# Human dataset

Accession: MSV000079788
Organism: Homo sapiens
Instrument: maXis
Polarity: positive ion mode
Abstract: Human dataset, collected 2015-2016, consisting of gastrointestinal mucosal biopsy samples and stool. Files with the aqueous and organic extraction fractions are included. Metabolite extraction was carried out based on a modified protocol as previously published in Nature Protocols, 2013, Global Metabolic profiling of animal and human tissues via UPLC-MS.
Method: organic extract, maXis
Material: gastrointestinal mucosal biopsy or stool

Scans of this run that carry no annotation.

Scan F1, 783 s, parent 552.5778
250.2730 11
252.2884 12
264.2901 100
265.2929 22
278.3065 6
282.3010 17

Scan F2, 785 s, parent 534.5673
95.0923 5
121.1152 4
235.2628 4
236.2609 5
250.2787 7
251.2839 8
252.2913 16
262.2756 4
264.2905 100
265.2946 31
281.3228 4
282.3018 17
389.2427 6
516.5667 4

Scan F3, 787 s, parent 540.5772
108.0951 10
111.1252 9
135.1281 8
154.9579 10
159.0251 11
241.2956 11
252.2888 16
256.2868 26
256.3203 10
257.1760 9
264.2885 100
264.3220 14
265.2949 17
266.3054 30
268.2936 8
268.3226 40
269.3282 10
272.2827 10
281.2892 11
282.3035 31
283.3038 12
284.3150 19
284.3196 18
299.3470 8
302.3246 10
309.3445 9
311.2774 8
497.2932 8
502.5493 9
505.5464 9
517.4915 8
520.5449 9
522.5656 22
523.5674 17
538.4002 8
538.5784 8

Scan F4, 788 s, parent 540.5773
65.9364 9
113.1440 9
120.0921 9
121.1114 8
123.1302 8
135.0936 10
215.1156 9
225.2200 8
237.1974 9
241.8644 8
252.2895 8
253.3019 10
256.2865 17
264.2919 100
265.2954 18
266.3007 8
266.9391 8
268.3262 16
269.3217 8
282.3047 67
283.3046 26
283.3467 12
284.3228 33
285.3329 8
289.1761 9
299.3282 16
300.3314 8
302.3229 10
474.5457 9
502.5398 11
503.5468 9
522.5590 16
523.5699 11
537.3987 10
537.5248 7
538.2940 20

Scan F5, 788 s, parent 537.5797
95.0906 4
108.0622 5
126.1550 6
135.1283 5
140.0667 4
160.8126 6
186.0852 5
197.8021 7
236.2673 7
251.1930 5
252.2868 4
256.2851 5
257.1381 4
264.2916 55
265.2947 16
266.2991 8
268.3279 5
269.3315 5
280.2851 7
281.3184 27
282.3033 100
282.3484 5
283.3071 24
284.3127 16
298.2102 4
299.3294 28
299.3750 9
301.3042 5
301.3397 4
314.2519 4
503.5399 4
520.5569 8
522.5726 4
535.2643 4
535.3671 19
537.5811 8

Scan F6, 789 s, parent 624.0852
394.0028 5
478.0305 7
540.0501 15
558.0623 5
622.0814 100

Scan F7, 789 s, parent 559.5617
170.2047 2
206.2153 2
254.9053 3
257.2879 2
299.9531 1
305.2783 2
310.3386 3
330.7283 2
358.2273 1
363.0289 2
381.2887 2
446.7324 2
456.4947 2
470.4754 2
474.8099 1
487.5683 1
502.8556 2
536.5804 2
543.4632 2
554.3141 2
557.4261 2
557.4965 2
559.5630 100

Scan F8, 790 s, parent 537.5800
264.2909 16
265.2937 4
281.3204 16
282.3036 100
283.3060 18
299.3296 23
300.3395 4
535.3709 7
537.5822 7

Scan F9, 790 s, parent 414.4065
119.1031 6
143.0160 3
175.0050 4
177.0146 4
177.1125 6
178.0979 3
186.0965 3
198.1325 4
199.1327 3
219.1876 3
227.1277 4
231.1779 3
243.1837 4
247.2020 4
268.0059 3
280.1319 4
298.2897 6
325.0419 4
325.1960 5
325.7806 4
344.0149 4
350.3745 5
354.3184 4
355.2167 5
367.2154 4
371.2719 3
382.3421 4
395.1657 5
398.1270 6
412.4126 4
414.4097 100

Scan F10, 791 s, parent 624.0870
478.0295 8
540.0522 15
558.0634 7
622.0826 100

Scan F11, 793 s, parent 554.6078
95.0960 16
97.1115 8
137.1461 10
140.1662 6
184.1959 7
189.0977 6
193.1457 6
197.2169 6
231.2157 8
240.2925 6
249.2803 6
251.2680 6
254.3118 10
263.2680 6
264.3004 15
266.3116 48
267.3185 12
270.3068 36
271.3077 13
280.3011 6
280.3285 6
282.3075 7
284.3251 64
285.3252 20
298.3385 8
302.3382 19
329.1684 5
367.3255 7
437.4010 7
536.5952 100
537.5979 40
538.6003 16
539.5847 7
539.6169 6
540.0788 6
551.4194 7

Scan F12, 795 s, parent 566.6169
236.2637 5
252.2985 16
264.2990 100
265.3026 28
282.3112 20
548.5984 4

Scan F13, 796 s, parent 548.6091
121.1165 5
153.1488 5
177.0112 5
184.2294 5
224.2729 4
236.2685 7
252.3018 9
253.3013 8
264.3016 100
265.3053 19
280.2963 4
282.3187 17
449.5118 4
531.6033 4
545.4529 4

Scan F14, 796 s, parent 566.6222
236.2676 9
252.2999 12
264.3024 100
265.3054 21
282.3151 17

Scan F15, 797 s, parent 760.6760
58.9684 7
123.1354 9
125.0153 9
148.0432 8
184.0974 100
185.0958 15
340.3333 7
355.1040 5
419.2922 7
478.3886 14
514.3220 7
551.5798 5
577.5875 6
599.5750 8
684.5948 7
697.5544 5
698.5628 5
757.6940 6
758.7230 5
760.6778 19

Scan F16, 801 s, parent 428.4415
131.0163 94
163.0401 82
173.0280 68
191.1694 58
199.0240 56
199.0493 72
215.1783 53
230.1771 65
239.1692 100
246.2205 76
249.1926 67
252.7986 46
270.0422 47
272.2377 60
277.2840 65
278.8254 69
289.3489 49
314.1753 54
336.6887 57
339.2212 76
342.2190 64
358.1918 49
371.2469 63
410.4759 42
414.4282 60

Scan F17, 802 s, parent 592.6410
96.0961 9
105.0856 7
107.1024 10
121.1194 7
165.1830 8
225.2725 8
236.2681 20
250.2850 17
251.2855 7
252.3048 8
254.2863 9
254.7747 7
255.2667 8
262.2860 100
263.2935 17
264.3046 43
280.2545 7
280.3011 10
281.3015 8
282.3196 8
290.3202 11
312.3788 10
313.3725 10
323.3495 7
388.2085 8
430.3403 8
463.4188 8
503.5798 9
544.6066 9
545.4281 7
545.6072 9
574.6259 25
575.6368 9
589.4772 8
590.3608 7
590.4719 7

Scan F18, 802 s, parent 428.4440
76.0949 3
111.0928 4
117.0046 5
133.1224 4
157.9291 2
175.1154 4
181.0601 4
184.0993 4
187.0088 3
199.0293 2
199.0517 2
207.0592 3
215.1634 5
222.2125 4
223.1736 3
241.1682 3
245.1295 3
257.2233 4
275.2648 3
276.0866 3
287.0802 3
300.2735 2
304.3346 3
319.1590 3
328.3115 2
331.2717 4
367.2279 3
379.9296 3
390.9269 3
399.3513 4
413.4190 5
425.0201 4
425.4586 5
426.2914 3
426.3407 3
428.4454 100

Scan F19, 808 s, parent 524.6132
52.9634 22
97.1153 46
109.1211 33
133.9098 30
170.1554 29
201.0706 35
226.2760 26
228.1067 32
256.3008 100
256.8286 26
257.3003 89
270.2065 32
280.3413 28
281.1573 35
284.3395 24
286.3452 52
287.3474 42
328.8567 29
342.2932 49
349.8779 26
411.0975 24
421.4523 31
505.8951 25
506.6076 89
506.6600 38
507.5947 30
508.5858 24
522.5702 47
522.6963 24
524.6140 25

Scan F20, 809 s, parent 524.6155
97.1136 49
109.1151 45
136.0372 38
152.9454 47
184.2359 40
214.2553 42
217.1368 51
255.2388 37
256.3038 86
258.3063 50
261.1608 26
268.7310 19
286.3549 86
287.3532 38
315.2274 35
361.3081 43
368.3548 30
450.4741 57
462.5660 30
480.3657 50
506.5962 100
507.6094 30
510.5525 39
522.3794 34
522.5979 52

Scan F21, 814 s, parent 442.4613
176.0438 5
184.0992 12
200.1035 7
236.1886 7
243.7296 6
302.2906 5
330.2112 13
365.2447 8
426.4280 5
440.3425 9
440.4528 6
442.4626 100

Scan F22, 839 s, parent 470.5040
148.9716 14
226.0791 9
270.1939 7
295.7656 9
324.1447 6
330.9044 10
348.3891 7
387.4625 12
429.2215 8
445.2573 9
468.3211 9
468.3857 12
468.4846 10
470.5049 100

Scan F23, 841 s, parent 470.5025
131.1065 10
152.9076 8
170.9963 7
219.7891 9
227.0897 10
245.2167 7
257.1214 7
284.2888 7
294.8013 7
306.2522 5
330.1841 6
367.8995 7
383.3401 7
423.9401 6
425.3613 7
464.4944 9
465.8020 6
467.4896 7
468.4873 7
468.5303 12
470.5031 100

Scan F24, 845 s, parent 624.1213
312.0062 4
352.0101 5
394.0270 7
478.0103 4
478.0639 6
540.0837 16
541.0830 4
558.0984 6
622.1190 100

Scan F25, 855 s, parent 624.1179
126.0076 6
186.9911 6
208.9556 5
228.1349 4
245.9814 4
270.0475 5
274.9734 4
286.0022 4
289.9833 4
290.9965 4
292.9592 6
316.1777 4
317.8767 5
329.9977 4
331.9893 4
334.9781 5
375.0154 4
394.0215 10
396.0041 4
416.0237 8
456.0345 4
476.0619 9
477.0634 4
478.0562 6
496.0670 4
540.0777 32
541.0900 5
542.0681 4
544.6044 5
558.0953 8
558.2440 6
602.1050 6
621.8782 4
622.1122 100
622.2202 6
624.1091 15

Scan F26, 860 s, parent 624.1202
123.0113 5
126.0147 5
156.0600 4
163.1492 4
170.0846 4
191.0006 4
221.2585 4
236.2717 7
238.7839 4
245.9698 8
247.9629 7
250.2847 4
252.3015 4
255.2910 4
264.3044 8
271.0391 5
282.3100 5
282.3539 5
288.9759 5
291.0545 5
296.9819 5
308.0280 4
333.9867 4
352.0112 8
354.9926 4
355.0226 5
414.0346 9
416.0417 7
417.0027 4
458.0456 9
476.0576 9
478.0559 5
540.0781 15
581.3679 5
622.1145 100
622.1860 4

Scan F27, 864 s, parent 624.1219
100.0103 4
200.1204 4
215.0279 5
249.0149 5
269.0225 4
288.0192 4
331.9922 6
402.9878 4
456.0413 14
476.0574 9
540.0663 22
541.0703 6
558.0842 5
581.4304 5
614.2006 5
622.1058 100
622.2670 4
624.1168 6

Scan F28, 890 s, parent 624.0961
168.0190 4
254.2283 6
289.9650 5
290.9589 4
332.9888 4
456.0324 9
478.0339 6
540.0574 11
622.0844 100
624.0986 5

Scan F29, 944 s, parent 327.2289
114.1174 13
115.9359 15
115.9643 19
116.9682 18
118.9624 13
134.9133 11
158.0980 9
159.1144 9
161.9830 9
187.8712 12
192.8667 10
194.8668 13
195.8720 10
202.8517 9
204.8625 10
207.8706 11
215.8877 11
216.8819 9
217.8812 20
220.8872 23
221.8632 11
230.8711 30
232.8624 10
233.9005 12
234.8531 9
238.8719 11
240.2603 11
243.8875 11
244.8886 9
245.8804 21
257.1446 12
265.8875 11
295.1271 10
325.2097 24
325.3466 10
327.2266 100

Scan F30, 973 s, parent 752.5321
91.0516 5
95.0845 6
105.0679 8
107.0792 5
109.0981 7
119.0818 7
121.0978 5
133.0960 5
146.9750 5
147.1160 9
149.1266 8
159.1127 4
161.1287 7
163.1450 5
164.0034 7
175.1433 7
185.1242 7
203.1722 20
269.2173 18
294.3064 14
295.3070 5
307.2911 12
312.3244 8
330.2748 8
337.2601 7
361.2621 100
362.2660 36
363.2712 6
364.2494 6
389.2918 6
392.2792 29
393.2788 9
611.5181 10
613.5327 12
614.5367 5
697.4522 4

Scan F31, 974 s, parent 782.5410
146.9774 100
184.0676 61
239.2305 4
467.2385 5
577.4991 30
578.5036 14
599.4805 42
600.4843 17
601.4842 5
723.4679 51
724.4716 19
725.4702 7
782.5410 76

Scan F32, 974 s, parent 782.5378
146.9768 100
184.0666 32
467.2355 5
577.4965 29
578.5012 11
599.4779 57
600.4810 23
601.4847 4
723.4656 47
724.4691 23
725.4706 5
782.5364 81

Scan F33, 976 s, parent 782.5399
146.9773 100
184.0672 28
577.4977 28
578.5010 11
599.4789 47
600.4819 20
601.4850 5
723.4666 39
724.4692 17
725.4717 5
782.5383 63

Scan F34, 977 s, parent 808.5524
146.9771 25
184.0674 100
185.0705 4
603.5125 6
625.4928 14
626.4978 5
749.4805 10
750.4845 5
808.5526 15

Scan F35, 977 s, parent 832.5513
146.9770 91
147.9811 7
151.1461 4
184.0667 51
185.0719 4
203.1705 6
204.1799 4
207.9891 7
341.2935 15
342.2927 4
489.2202 6
490.2187 5
526.3138 7
627.5117 23
628.5140 9
629.5201 4
649.4931 100
649.5634 7
650.4947 56
651.4951 15
652.5751 14
653.5765 6
748.4649 5
773.4821 77
773.6002 5
774.4820 39
775.4838 18
776.5574 18
783.5294 4
808.5464 5
832.5502 88

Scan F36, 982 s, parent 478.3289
95.0877 16
104.1097 14
124.9684 21
124.9950 40
135.1161 27
136.1262 18
162.8803 14
163.0160 38
165.1050 16
181.0258 24
184.0728 21
186.8595 15
215.1325 15
215.9438 17
230.1417 15
247.2433 28
250.0203 15
253.8530 16
265.2695 15
283.2939 17
284.9859 16
308.3479 19
309.2961 23
337.2709 16
338.0280 18
339.2881 100
339.9018 14
343.8748 16
347.0632 16
359.0216 15
363.0632 16
367.9461 26
414.2887 14
416.1136 18
419.2470 42
478.3296 68

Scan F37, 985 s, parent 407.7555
98.9855 12
125.0001 39
128.9818 13
136.9987 21
156.9821 11
163.0157 74
165.0362 11
170.9728 17
170.9954 21
174.9911 12
181.0257 32
184.0724 100
184.9846 14
185.0091 32
186.0121 12
187.0058 19
189.0050 25
191.0013 13
199.0030 12
199.0266 12
214.9369 15
237.0610 17
237.9919 12
252.9546 16
256.0015 12
264.2706 18
333.1490 14
334.1667 12
335.1653 52
336.1767 13
337.1820 77
338.1864 19
353.1763 21
354.1959 15
355.1945 45
356.1968 14

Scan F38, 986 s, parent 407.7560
109.0987 14
125.0001 62
136.9992 13
140.9988 21
163.0166 100
166.0620 31
170.9939 18
172.9880 14
179.0516 26
181.0268 23
184.0739 55
185.0132 15
185.0772 18
189.0076 16
193.0689 19
196.9294 19
199.0013 14
200.9959 13
214.9406 16
237.9938 21
239.2400 13
241.0534 19
252.9553 14
256.0038 28
264.2694 23
307.1339 14
312.0295 26
329.1777 17
333.1504 49
335.1666 64
336.1794 28
337.1805 81
338.1830 26
353.1754 25
355.1936 96
356.1985 18

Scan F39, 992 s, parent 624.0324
393.9704 4
477.9877 5
540.0047 14
558.0148 4
622.0291 100

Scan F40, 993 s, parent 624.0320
475.9923 5
477.9885 6
540.0056 14
558.0153 5
622.0286 100
